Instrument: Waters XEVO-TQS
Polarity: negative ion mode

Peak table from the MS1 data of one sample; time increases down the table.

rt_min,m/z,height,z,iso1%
20.53,118.689,3.7e6,-,-
20.53,221.124,3.7e6,-,-
20.53,198.781,3.5e6,-,-
20.53,119.265,3.3e6,-,-
20.57,184.760,4.3e6,-,-
20.57,185.336,4.0e6,-,-
20.57,154.990,3.4e6,-,-
20.57,269.394,3.3e6,-,-
20.61,241.802,3.5e6,-,-
20.61,76.753,3.4e6,-,-
20.61,255.694,3.4e6,-,-
20.61,77.009,3.2e6,-,-
20.61,76.817,3.1e6,-,-
20.61,238.985,3.1e6,-,-
20.61,311.966,2.9e6,-,-
20.66,224.901,3.7e6,-,-
20.66,95.192,3.2e6,-,-
20.70,212.929,4.2e6,-,-
20.70,284.246,3.8e6,-,-
20.70,150.765,3.8e6,-,-
20.70,326.433,3.3e6,-,-
20.75,237.129,3.2e6,-,-
20.75,150.637,2.9e6,-,-
20.75,199.421,2.4e6,-,-
20.79,280.853,3.8e6,-,-
20.79,242.058,3.8e6,-,-
20.79,252.941,3.3e6,-,-
20.83,275.156,4.1e6,-,-
20.83,158.960,4.0e6,-,-
20.83,227.462,3.8e6,-,-
20.83,151.213,3.5e6,-,-
20.83,298.778,3.3e6,-,-
20.83,184.696,3.1e6,-,-
20.83,212.737,3.1e6,-,-
20.88,326.113,3.7e6,-,-
20.88,256.847,3.6e6,-,-
20.88,325.729,3.5e6,-,-
20.88,185.336,3.2e6,-,-
20.88,283.734,3.0e6,-,-
20.88,295.321,2.9e6,-,-
20.92,213.249,3.4e6,-,-
20.97,276.628,4.1e6,-,-
20.97,310.493,4.0e6,-,-
20.97,310.429,3.4e6,-,-
20.97,256.334,2.9e6,-,-
20.97,198.717,2.9e6,-,-
20.97,236.681,2.4e6,-,-
21.01,213.057,3.9e6,-,-
21.01,312.222,3.9e6,-,-
21.01,155.118,2.8e6,-,-
21.05,221.060,3.9e6,-,-
21.05,242.250,3.6e6,-,-
21.05,312.158,3.5e6,-,-
21.05,237.257,3.4e6,-,-
21.05,297.434,3.3e6,-,-
21.05,325.793,2.8e6,-,-
21.10,337.124,3.6e6,-,-
21.10,212.993,3.5e6,-,-
21.10,256.398,3.5e6,-,-
21.10,233.096,3.4e6,-,-
21.10,280.789,3.3e6,-,-
21.10,311.582,2.9e6,-,-
21.14,213.185,3.9e6,-,-
21.14,239.177,3.8e6,-,-
21.19,277.076,4.2e6,-,-
21.19,336.996,3.2e6,-,-
21.19,256.462,3.2e6,-,-
21.19,350.695,3.0e6,-,-
21.19,312.030,3.0e6,-,-
21.19,295.193,2.6e6,-,-
21.23,299.098,4.0e6,-,-
21.23,212.801,3.0e6,-,-
21.23,311.902,2.9e6,-,-
21.23,138.152,2.9e6,-,-
21.23,298.906,2.8e6,-,-
21.27,118.689,3.7e6,-,-
21.27,268.754,3.0e6,-,-
21.32,339.557,3.6e6,-,-
21.32,337.060,3.6e6,-,-
21.32,287.319,3.5e6,-,-
21.32,137.704,3.3e6,-,-
21.32,173.044,3.0e6,-,-
21.32,256.783,2.8e6,-,-
21.32,186.169,2.4e6,-,-
21.36,283.670,3.4e6,-,-
21.40,196.604,3.8e6,-,-
21.40,255.694,3.4e6,-,-
21.40,241.930,3.2e6,-,-
21.45,213.185,3.2e6,-,-
21.49,326.241,4.0e6,-,-
21.49,245.643,3.8e6,-,-
21.49,150.893,3.4e6,-,-
21.49,241.802,3.2e6,-,-
21.49,137.640,3.1e6,-,-
21.49,201.342,3.0e6,-,-
21.49,256.270,2.6e6,-,-
21.54,242.186,3.7e6,-,-
21.54,115.232,3.0e6,-,-
21.54,241.674,2.7e6,-,-
21.58,233.096,3.5e6,-,-
21.58,185.849,3.4e6,-,-
21.58,116.448,3.4e6,-,-
21.58,197.308,3.3e6,-,-
21.58,220.804,3.2e6,-,-
21.58,143.338,3.1e6,-,-
21.58,265.425,2.9e6,-,-
21.58,227.462,2.8e6,-,-
21.58,267.666,2.3e6,-,-
21.62,158.703,4.2e6,-,-
21.62,170.612,3.7e6,-,-
21.62,312.158,3.5e6,-,-
21.62,253.069,3.4e6,-,-
21.62,311.646,3.3e6,-,-
21.62,311.838,3.3e6,-,-
21.67,140.649,3.8e6,-,-
21.67,267.602,3.8e6,-,-
21.67,267.538,3.7e6,-,-
21.67,232.007,3.5e6,-,-
21.67,157.423,3.0e6,-,-
21.67,249.036,2.9e6,-,-
21.71,168.627,4.0e6,-,-
21.71,142.954,3.6e6,-,-
21.71,289.944,3.3e6,-,-
21.71,256.014,3.2e6,-,-
21.71,233.224,3.1e6,-,-
21.71,151.149,3.0e6,-,-
21.71,220.868,2.8e6,-,-
21.76,274.580,3.6e6,-,-
21.76,141.289,3.6e6,-,-
21.80,255.950,3.9e6,-,-
21.80,173.172,3.3e6,-,-
21.80,268.690,2.8e6,-,-
21.80,134.311,2.8e6,-,-
21.84,184.760,4.0e6,-,-
21.84,201.214,4.0e6,-,-
21.84,242.058,3.9e6,-,-
21.84,241.866,3.7e6,-,-
21.84,199.357,3.7e6,-,-
21.84,277.076,3.3e6,-,-
21.84,140.585,3.2e6,-,-
21.84,114.464,3.1e6,-,-
21.89,277.140,3.7e6,-,-
21.89,232.711,3.3e6,-,-
21.89,135.399,3.0e6,-,-
21.89,238.729,2.7e6,-,-
21.93,267.474,4.2e6,-,-
21.93,179.382,4.1e6,-,-
21.93,118.945,3.9e6,-,-
21.93,256.142,3.9e6,-,-
21.93,289.368,3.5e6,-,-
21.93,312.222,3.2e6,-,-
21.93,221.252,2.8e6,-,-
21.98,199.101,3.6e6,-,-
21.98,168.563,3.5e6,-,-
21.98,289.816,3.3e6,-,-
21.98,276.756,3.3e6,-,-
21.98,220.740,3.3e6,-,-
21.98,138.152,2.8e6,-,-
22.02,275.092,4.0e6,-,-
22.02,299.098,3.6e6,-,-
22.02,150.829,2.7e6,-,-
22.06,151.021,3.5e6,-,-
22.06,158.639,3.3e6,-,-
22.06,137.640,3.3e6,-,-
22.06,284.182,3.0e6,-,-
22.06,220.996,3.0e6,-,-
22.11,198.845,3.3e6,-,-
22.11,309.085,3.0e6,-,-
22.15,299.162,3.9e6,-,-
22.15,213.185,3.4e6,-,-
22.15,140.585,3.2e6,-,-
22.15,142.890,3.0e6,-,-
22.15,268.050,2.8e6,-,-
22.20,267.538,3.2e6,-,-
22.20,267.922,2.7e6,-,-
22.24,212.865,3.2e6,-,-
22.24,172.916,3.0e6,-,-
22.24,213.249,2.7e6,-,-
22.28,269.266,3.9e6,-,-
22.28,263.761,3.9e6,-,-
22.28,118.881,3.5e6,-,-
22.28,158.703,3.3e6,-,-
22.28,382.639,2.7e6,-,-
22.33,185.977,4.2e6,-,-
22.33,171.380,3.9e6,-,-
22.33,263.825,3.4e6,-,-
22.33,380.975,3.3e6,-,-
22.33,172.852,3.3e6,-,-
22.37,199.037,4.0e6,-,-
22.37,263.953,3.7e6,-,-
22.37,220.804,3.4e6,-,-
22.37,283.670,3.4e6,-,-
22.37,137.832,3.2e6,-,-
22.37,186.041,3.1e6,-,-
22.41,277.076,4.2e6,-,-
22.41,274.580,4.0e6,-,-
22.41,137.576,3.4e6,-,-
22.41,277.204,3.2e6,-,-
22.41,156.591,3.0e6,-,-
22.41,239.177,2.9e6,-,-
22.41,268.690,2.9e6,-,-
22.41,295.129,2.9e6,-,-
22.41,175.029,2.8e6,-,-
22.46,297.306,3.8e6,-,-
22.46,179.382,3.4e6,-,-
22.46,277.140,2.8e6,-,-
22.46,374.893,2.8e6,-,-
22.46,270.995,2.8e6,-,-
22.50,232.903,3.6e6,-,-
22.50,268.178,3.4e6,-,-
22.50,242.314,2.9e6,-,-
22.50,185.913,2.6e6,-,-
22.55,239.113,4.0e6,-,-
22.55,263.697,3.7e6,-,-
22.55,138.024,3.5e6,-,-
22.55,326.241,2.6e6,-,-
22.55,289.432,2.5e6,-,-
22.59,199.165,3.1e6,-,-
22.59,253.069,2.6e6,-,-
22.63,225.093,4.0e6,-,-
22.63,221.188,3.6e6,-,-
22.63,143.274,3.2e6,-,-
22.63,285.591,3.0e6,-,-
22.63,326.113,2.9e6,-,-
22.63,248.844,2.8e6,-,-
22.63,170.676,2.7e6,-,-
22.63,133.863,2.4e6,-,-
22.68,274.644,4.3e6,-,-
22.68,292.569,4.1e6,-,-
22.68,275.156,4.0e6,-,-
22.68,136.296,3.9e6,-,-
22.68,174.901,3.6e6,-,-
22.68,232.263,3.5e6,-,-
22.68,143.210,3.3e6,-,-
22.68,143.146,3.1e6,-,-
22.68,137.768,2.9e6,-,-
22.68,156.655,2.9e6,-,-
22.68,185.849,2.7e6,-,-
22.72,268.050,4.0e6,-,-
22.72,137.832,3.6e6,-,-
22.72,254.606,3.6e6,-,-
22.72,114.528,3.3e6,-,-
22.72,263.889,3.1e6,-,-
22.72,289.944,3.1e6,-,-
22.72,226.822,2.9e6,-,-
22.72,173.108,2.4e6,-,-
22.77,298.650,3.8e6,-,-
22.77,299.162,3.7e6,-,-
22.77,217.987,3.6e6,-,-
22.77,281.045,3.1e6,-,-
22.77,137.896,3.0e6,-,-
22.77,217.667,2.5e6,-,-
22.77,235.784,2.4e6,-,-
22.81,137.960,4.2e6,-,-
22.81,175.093,3.9e6,-,-
22.81,241.994,3.3e6,-,-
22.81,218.051,3.0e6,-,-
22.81,241.866,2.9e6,-,-
22.85,338.597,4.0e6,-,-
22.85,169.267,4.0e6,-,-
22.85,159.152,3.7e6,-,-
22.85,275.220,3.2e6,-,-
22.90,173.044,4.3e6,-,-
22.90,237.321,3.7e6,-,-
22.90,311.646,3.2e6,-,-
22.94,267.858,3.5e6,-,-
22.94,213.185,3.5e6,-,-
22.94,325.729,3.3e6,-,-
22.94,236.040,3.1e6,-,-
22.94,339.557,3.0e6,-,-
22.99,382.767,3.6e6,-,-
22.99,289.688,3.4e6,-,-
22.99,299.290,3.2e6,-,-
22.99,134.119,3.0e6,-,-
22.99,311.966,2.8e6,-,-
22.99,323.105,2.6e6,-,-
23.03,298.586,3.3e6,-,-
23.03,325.985,3.0e6,-,-
23.03,138.024,2.8e6,-,-
23.07,227.334,3.5e6,-,-
23.07,135.399,3.4e6,-,-
23.07,268.754,3.4e6,-,-
23.07,172.596,3.2e6,-,-
23.07,310.493,2.9e6,-,-
23.07,238.793,2.9e6,-,-
23.07,285.911,2.9e6,-,-
23.12,276.692,3.8e6,-,-
23.12,140.649,3.6e6,-,-
23.12,221.124,3.5e6,-,-
23.12,142.890,2.8e6,-,-
23.12,255.630,2.7e6,-,-
23.16,298.714,4.3e6,-,-
23.16,269.202,3.6e6,-,-
23.16,289.432,3.2e6,-,-
23.16,212.865,3.0e6,-,-
23.16,178.550,2.9e6,-,-
23.21,218.179,4.3e6,-,-
23.21,227.014,3.9e6,-,-
23.21,238.857,3.5e6,-,-
23.21,289.752,3.0e6,-,-
23.21,175.157,2.7e6,-,-
23.21,227.078,2.6e6,-,-
23.21,118.817,2.5e6,-,-
23.21,217.603,2.3e6,-,-
23.25,115.232,4.0e6,-,-
23.25,282.646,3.5e6,-,-
23.25,238.729,2.9e6,-,-
23.29,299.162,3.8e6,-,-
23.29,242.058,3.3e6,-,-
23.29,383.023,3.2e6,-,-
23.29,374.893,2.8e6,-,-
23.29,174.837,2.8e6,-,-
23.34,185.849,3.7e6,-,-
23.34,289.880,3.6e6,-,-
23.34,174.965,3.4e6,-,-
23.34,239.113,3.2e6,-,-
23.34,353.064,3.1e6,-,-
23.34,312.094,2.8e6,-,-
23.34,172.660,2.7e6,-,-
23.38,298.778,3.9e6,-,-
23.38,217.539,3.8e6,-,-
23.38,289.816,3.5e6,-,-
23.38,240.650,3.4e6,-,-
23.38,286.039,2.9e6,-,-
23.38,267.794,2.6e6,-,-
23.42,196.732,4.2e6,-,-
23.42,382.703,3.6e6,-,-
23.42,175.093,3.4e6,-,-
23.42,196.988,3.2e6,-,-
23.42,138.024,3.1e6,-,-
23.42,221.188,2.8e6,-,-
23.42,285.655,2.5e6,-,-
23.47,235.912,3.8e6,-,-
23.47,375.149,3.6e6,-,-
23.47,185.785,3.1e6,-,-
23.47,256.398,2.9e6,-,-
23.47,198.909,2.7e6,-,-
23.47,265.425,2.6e6,-,-
23.47,285.463,2.4e6,-,-
23.51,264.145,4.3e6,-,-
23.51,200.573,3.9e6,-,-
23.51,218.051,3.4e6,-,-
23.51,218.243,2.8e6,-,-
23.56,220.932,3.6e6,-,-
23.56,299.226,3.2e6,-,-
23.56,199.229,3.1e6,-,-
23.56,119.137,3.0e6,-,-
23.56,263.825,2.8e6,-,-
23.56,267.730,2.7e6,-,-
23.56,198.973,2.7e6,-,-
23.56,255.694,2.7e6,-,-
23.60,269.266,4.2e6,-,-
23.60,268.818,4.1e6,-,-
23.60,212.993,3.9e6,-,-
23.60,217.923,3.3e6,-,-
23.60,156.655,3.1e6,-,-
23.60,186.169,2.9e6,-,-
23.60,185.593,2.8e6,-,-
23.60,380.975,2.8e6,-,-
23.60,267.538,2.7e6,-,-
23.60,227.078,2.7e6,-,-
23.64,137.896,3.7e6,-,-
23.64,238.793,2.9e6,-,-
23.64,227.398,2.6e6,-,-
23.69,242.122,4.1e6,-,-
23.69,118.881,2.7e6,-,-
23.69,197.180,2.6e6,-,-
23.73,220.996,4.2e6,-,-
23.73,185.977,3.9e6,-,-
23.73,185.913,3.6e6,-,-
23.73,276.948,3.0e6,-,-
23.73,264.081,3.0e6,-,-
23.78,311.966,3.2e6,-,-
23.78,175.221,3.1e6,-,-
23.78,311.902,3.0e6,-,-
23.78,241.994,2.9e6,-,-
23.78,269.330,2.8e6,-,-
23.78,137.832,2.5e6,-,-
23.78,158.703,2.4e6,-,-
23.78,350.952,2.1e6,-,-
23.82,175.029,3.8e6,-,-
23.82,174.709,3.5e6,-,-
23.82,292.569,3.4e6,-,-
23.82,289.688,3.3e6,-,-
23.82,268.114,3.2e6,-,-
23.82,312.286,3.0e6,-,-
23.82,199.101,2.7e6,-,-
23.86,382.639,3.6e6,-,-
23.86,263.697,3.5e6,-,-
23.86,170.740,3.0e6,-,-
23.86,174.837,2.9e6,-,-
23.86,294.809,2.9e6,-,-
23.86,243.275,2.9e6,-,-
23.86,150.893,2.7e6,-,-
23.86,185.849,2.7e6,-,-
23.86,289.496,2.3e6,-,-
23.86,123.811,2.1e6,-,-
23.91,171.124,3.9e6,-,-
23.91,374.893,3.7e6,-,-
23.95,221.188,3.7e6,-,-
